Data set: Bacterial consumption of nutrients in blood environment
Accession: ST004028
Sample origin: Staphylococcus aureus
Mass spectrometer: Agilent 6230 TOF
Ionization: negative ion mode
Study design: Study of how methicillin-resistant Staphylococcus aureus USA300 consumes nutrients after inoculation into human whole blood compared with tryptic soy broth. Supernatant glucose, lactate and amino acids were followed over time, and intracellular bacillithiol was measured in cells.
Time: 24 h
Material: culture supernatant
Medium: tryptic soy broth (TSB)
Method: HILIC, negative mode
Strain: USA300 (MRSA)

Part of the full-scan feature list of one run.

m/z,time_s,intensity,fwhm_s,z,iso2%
513.266,575,2.0e4,8,1,-
329.146,575,6.9e3,19,-,-
535.246,575,5.7e3,5,-,-
490.240,576,2.5e4,9,-,-
1158.093,576,1.6e4,78,-,-
314.088,576,1.2e4,10,-,-
392.105,576,1.2e4,9,-,-
433.119,576,8.1e3,12,-,-
491.236,576,7.5e3,9,-,-
377.085,576,6.8e3,13,-,-
557.224,577,4.2e4,12,1,-
324.115,577,2.3e4,10,-,-
516.211,577,1.1e4,8,-,-
387.111,577,1.0e4,15,-,-
464.221,577,7.0e3,5,-,-
374.070,577,6.3e3,19,-,-
495.293,577,5.3e3,13,-,-
455.100,577,5.2e3,13,-,-
581.219,578,1.3e4,11,-,-
579.208,578,5.7e3,9,-,-
468.180,578,5.1e3,14,-,-
571.197,581,4.0e4,10,1,-
810.435,581,2.8e4,11,1,-
445.187,581,2.7e4,19,1,-
787.314,581,1.9e4,8,1,-
639.184,581,1.1e4,11,1,-
491.181,581,1.0e4,9,-,-
587.172,581,7.8e3,11,-,-
831.278,581,6.4e3,9,-,-
420.173,582,1.4e4,13,1,-
116.927,582,1.3e4,117,-,-
629.155,582,9.3e3,8,1,45
809.296,582,7.6e3,10,1,-
707.169,582,5.5e3,11,-,-
513.152,582,5.4e3,15,-,-
322.079,583,2.6e4,23,1,-
1021.646,583,7.5e3,8,-,-
306.082,583,5.5e3,68,-,-
237.984,584,4.2e4,130,-,-
475.194,584,1.5e4,38,-,-
